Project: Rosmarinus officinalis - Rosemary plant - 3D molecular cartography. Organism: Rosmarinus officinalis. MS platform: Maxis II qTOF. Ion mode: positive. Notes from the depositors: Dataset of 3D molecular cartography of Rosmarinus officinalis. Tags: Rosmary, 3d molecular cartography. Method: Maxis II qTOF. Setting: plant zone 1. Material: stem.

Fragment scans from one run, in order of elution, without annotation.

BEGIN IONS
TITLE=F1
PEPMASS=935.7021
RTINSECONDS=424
453.3746 9
479.3509 100
479.4020 11
480.3427 14
481.3671 13
481.7467 4
485.2349 9
633.9720 5
END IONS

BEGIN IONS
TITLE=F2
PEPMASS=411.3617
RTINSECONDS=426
95.0866 37
107.0879 18
114.1044 7
123.1116 8
133.0875 19
133.1028 25
147.1154 15
149.1307 24
161.1345 25
163.1500 9
175.1462 39
177.1262 7
179.1454 8
187.1460 7
189.1612 13
191.1795 11
201.1648 9
202.1707 7
203.1811 46
205.1524 8
207.1747 13
217.2009 7
221.2362 9
229.2009 8
231.2086 15
243.2053 14
245.2343 10
255.2118 9
257.2293 7
297.2520 7
315.2669 13
337.2842 7
341.2975 8
393.3481 30
394.3469 8
411.3577 100
END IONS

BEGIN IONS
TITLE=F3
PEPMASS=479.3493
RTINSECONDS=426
327.1856 16
371.8245 9
474.8513 10
479.3431 100
END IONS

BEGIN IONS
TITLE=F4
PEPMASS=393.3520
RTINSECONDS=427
119.0843 19
137.1322 17
175.1501 25
189.1694 9
201.1713 15
203.1750 59
219.2007 33
225.1715 15
229.1956 9
231.2105 16
241.1946 11
245.2250 18
266.2018 11
351.3229 11
393.3534 100
END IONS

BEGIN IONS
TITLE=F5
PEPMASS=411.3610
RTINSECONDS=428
107.0869 7
135.1119 4
163.1448 7
171.1190 4
173.1247 6
173.1665 7
175.1476 27
177.1260 7
177.1604 7
177.1869 4
179.1425 7
189.1637 8
203.1765 36
203.2035 3
203.9325 2
215.1779 6
222.1921 2
229.2044 5
299.1328 6
315.2604 7
393.3326 2
411.3579 100
END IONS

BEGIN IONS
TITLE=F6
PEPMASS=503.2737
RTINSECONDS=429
195.0794 6
218.1331 6
264.7210 2
307.1660 4
352.1424 9
353.1664 48
353.2213 7
369.1948 6
485.3872 7
503.2716 100
END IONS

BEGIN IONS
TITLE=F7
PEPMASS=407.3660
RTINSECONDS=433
81.0740 14
92.1258 14
107.0848 12
123.1197 27
131.0823 11
133.1044 14
137.1297 11
149.1365 22
151.1011 16
151.1915 5
159.1149 13
161.1348 10
163.1447 8
175.1512 22
185.1305 5
187.1267 9
189.1691 7
191.1786 12
195.1156 6
201.1654 7
203.1836 4
213.1588 10
215.1928 27
217.1911 22
229.1935 20
231.1164 3
257.2289 11
269.2231 13
351.3000 9
407.3706 100
END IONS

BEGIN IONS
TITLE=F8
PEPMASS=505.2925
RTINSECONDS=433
307.1579 28
308.9911 3
309.1834 6
353.1689 88
354.0664 4
415.2309 6
418.2299 6
433.7472 2
487.2946 6
502.0265 4
502.2002 7
505.2902 100
END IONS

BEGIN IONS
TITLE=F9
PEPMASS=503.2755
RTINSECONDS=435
125.0158 57
257.1621 51
307.1630 100
353.1823 99
353.9620 17
354.1715 41
397.0674 15
408.3652 55
END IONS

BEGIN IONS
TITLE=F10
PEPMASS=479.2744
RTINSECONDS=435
235.0043 23
284.2091 13
307.1670 31
315.1899 4
337.1780 10
479.2734 100
END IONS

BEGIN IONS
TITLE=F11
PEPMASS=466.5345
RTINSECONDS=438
311.2394 9
462.1197 6
466.5366 100
END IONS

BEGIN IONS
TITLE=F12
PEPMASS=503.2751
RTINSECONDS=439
307.1622 18
327.2036 9
353.1770 68
353.2482 2
353.3379 5
355.1826 7
371.1769 7
431.9818 8
503.2723 100
END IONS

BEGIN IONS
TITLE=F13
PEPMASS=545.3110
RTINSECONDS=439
163.1139 42
163.1957 5
205.1268 12
267.1219 100
323.1805 43
415.1762 37
433.1974 11
471.2280 8
526.8246 7
527.2906 22
528.4914 7
END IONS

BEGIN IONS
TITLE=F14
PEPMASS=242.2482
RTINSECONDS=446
222.2224 100
END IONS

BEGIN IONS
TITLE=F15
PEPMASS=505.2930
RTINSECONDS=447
307.1611 32
353.1729 100
354.1721 12
371.1811 10
505.2890 44
END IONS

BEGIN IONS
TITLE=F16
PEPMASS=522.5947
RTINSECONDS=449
149.8941 13
187.6196 6
522.5890 100
END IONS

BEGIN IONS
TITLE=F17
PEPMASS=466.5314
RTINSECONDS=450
81.0330 5
127.8322 12
242.2795 9
466.5347 100
END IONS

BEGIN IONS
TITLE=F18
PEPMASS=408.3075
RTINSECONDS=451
94.0266 11
109.0524 5
122.0507 6
134.1018 5
136.0727 8
152.0828 1
164.1062 8
178.0827 3
178.1197 24
178.1835 6
199.1379 3
203.1754 5
206.1189 6
206.1429 12
207.1505 7
210.9936 1
220.1701 6
221.1787 14
222.1775 3
223.1921 2
236.1610 41
238.7310 3
238.8232 5
250.1753 100
250.2218 8
250.8354 2
251.0653 3
251.1850 5
266.1703 43
311.2672 6
362.3066 2
373.3171 5
406.2965 16
END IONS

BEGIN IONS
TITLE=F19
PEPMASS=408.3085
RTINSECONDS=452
81.0181 7
94.0285 6
96.0042 12
108.0397 4
109.0504 4
113.0101 14
122.0640 2
124.0354 4
142.0363 4
160.0142 6
163.1095 3
164.1024 9
178.1226 11
192.1341 5
195.1272 4
206.1561 3
206.2560 7
220.1632 8
221.1690 20
222.1788 15
230.1931 2
236.1606 100
239.7890 2
246.2005 2
249.2795 5
250.1402 4
250.1761 99
250.8198 3
252.9558 2
264.7930 2
266.1729 51
294.2062 4
362.3013 23
362.4166 1
405.1103 3
406.2911 21
END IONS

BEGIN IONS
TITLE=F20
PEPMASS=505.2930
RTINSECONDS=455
310.1887 34
353.1183 4
353.1781 21
354.1801 10
355.1834 15
505.2916 100
END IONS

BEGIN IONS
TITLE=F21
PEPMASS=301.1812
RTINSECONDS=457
111.0777 28
127.9134 31
157.0607 30
165.0679 36
179.1031 32
191.1325 36
199.0737 16
205.1214 33
213.1275 11
217.1279 28
219.1362 33
231.0899 36
231.1398 100
257.1436 17
259.1655 9
292.3475 41
END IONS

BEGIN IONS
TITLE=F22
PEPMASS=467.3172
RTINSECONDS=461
197.0954 13
267.1695 55
284.1794 47
290.9384 51
339.1381 35
421.3027 100
461.9916 15
END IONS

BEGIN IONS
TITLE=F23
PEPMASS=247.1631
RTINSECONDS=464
81.0903 3
107.0574 6
124.0332 3
124.0867 100
148.0892 5
165.1145 13
189.1095 2
206.1333 3
230.1419 3
247.1664 24
END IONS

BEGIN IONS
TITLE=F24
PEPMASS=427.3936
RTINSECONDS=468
123.1295 3
129.9563 6
134.0722 12
135.1181 56
147.1205 21
149.1360 15
161.1334 39
163.1427 10
173.1357 15
179.1537 18
191.1762 40
193.1911 15
199.1482 30
205.2155 14
212.1507 11
219.2072 75
221.1893 14
228.2520 18
247.2417 24
299.2679 17
313.2965 28
318.7478 11
409.2988 12
409.3804 100
END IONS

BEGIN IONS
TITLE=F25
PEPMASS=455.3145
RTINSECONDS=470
93.0768 21
97.0637 18
109.1023 16
121.0645 16
123.0389 6
135.1145 20
153.1263 65
161.0923 19
181.0882 64
257.1594 14
261.1566 18
273.1523 14
301.1793 9
315.1965 28
319.2026 33
321.2047 27
321.9284 6
327.2255 5
395.2519 28
399.2498 14
455.3183 100
END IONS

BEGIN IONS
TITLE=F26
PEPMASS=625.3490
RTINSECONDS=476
203.0590 5
253.1229 4
305.1572 7
306.1637 5
313.1719 9
323.1702 1
327.1421 1
331.1961 4
341.1668 30
342.1823 7
343.1871 10
344.1899 2
482.9294 1
588.3760 3
607.3453 17
620.4344 4
625.3544 100
END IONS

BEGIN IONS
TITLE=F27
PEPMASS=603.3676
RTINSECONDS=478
195.1102 6
211.0772 7
233.8294 12
241.1080 2
242.1246 9
254.1361 9
261.9020 2
283.1679 100
283.2112 9
284.1789 5
363.2074 9
END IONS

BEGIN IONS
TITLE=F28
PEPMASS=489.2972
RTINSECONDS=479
307.1631 6
310.1213 6
351.9305 4
353.0240 5
353.1703 100
354.1665 14
354.4111 4
355.1975 9
358.1786 3
372.2998 2
489.2923 52
END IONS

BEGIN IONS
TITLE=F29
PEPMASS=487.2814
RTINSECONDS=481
307.1677 24
325.1786 20
353.1718 100
358.9805 6
371.1692 15
487.2804 19
END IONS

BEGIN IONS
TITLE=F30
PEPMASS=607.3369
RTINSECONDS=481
177.0654 7
323.1625 100
323.2349 22
325.0388 6
356.0186 4
607.3324 30
END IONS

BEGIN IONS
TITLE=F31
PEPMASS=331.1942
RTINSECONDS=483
137.8665 13
157.0654 6
163.0992 9
165.0884 20
166.0986 10
169.0942 14
173.2059 10
175.0738 15
176.0932 9
187.0753 9
188.0827 13
191.1028 23
195.0742 3
197.0908 20
205.1165 18
207.1075 12
211.1235 12
215.1072 39
216.1065 9
225.1386 3
227.0967 16
229.1173 8
245.1782 14
261.1049 14
267.1742 52
270.1246 10
271.1273 18
271.1355 29
271.1463 18
273.0732 7
283.1312 8
285.1862 100
295.1717 11
303.1900 32
313.1781 15
314.1851 14
END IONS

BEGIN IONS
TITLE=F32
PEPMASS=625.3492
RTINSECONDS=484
321.1441 18
341.1729 7
343.2286 7
625.3520 100
END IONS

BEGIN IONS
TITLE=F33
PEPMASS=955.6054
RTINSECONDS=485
310.8957 13
325.1967 15
353.1700 100
489.3164 6
490.3152 11
END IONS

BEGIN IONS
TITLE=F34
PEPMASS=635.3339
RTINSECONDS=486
283.1782 19
307.1736 84
351.1606 29
624.5821 11
635.3353 100
END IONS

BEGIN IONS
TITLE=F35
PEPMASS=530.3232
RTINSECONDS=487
307.1656 10
307.2401 2
343.1365 2
353.1701 100
353.2132 6
354.1830 8
371.1832 16
374.4398 2
477.3414 1
489.2021 1
489.3014 27
489.4176 1
490.2975 2
507.3063 2
END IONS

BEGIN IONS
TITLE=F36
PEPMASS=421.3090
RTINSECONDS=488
135.1235 28
161.0617 25
179.1159 24
189.0981 20
191.1072 21
213.1240 14
217.1303 13
225.1205 24
257.1557 13
269.1841 15
285.1772 36
286.1865 10
325.2079 40
326.0715 5
326.9839 5
339.2472 15
421.3040 100
END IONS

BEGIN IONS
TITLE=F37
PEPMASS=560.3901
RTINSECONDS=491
208.1299 13
236.1331 15
321.0580 8
336.1346 8
448.2689 22
451.9614 5
500.3710 8
535.7776 4
560.3892 100
END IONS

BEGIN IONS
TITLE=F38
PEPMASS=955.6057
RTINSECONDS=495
307.1617 14
308.1566 4
309.1940 9
325.1782 5
353.1740 100
353.9880 3
354.1826 8
370.0895 2
372.3762 4
489.2926 12
489.3508 8
491.2965 6
780.0936 4
955.6028 8
END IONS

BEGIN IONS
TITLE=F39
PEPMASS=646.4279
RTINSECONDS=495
280.1616 16
414.2595 11
534.3200 8
561.3946 3
646.4283 100
END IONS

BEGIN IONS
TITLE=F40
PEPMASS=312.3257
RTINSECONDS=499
246.7966 7
271.1714 7
312.3270 100
END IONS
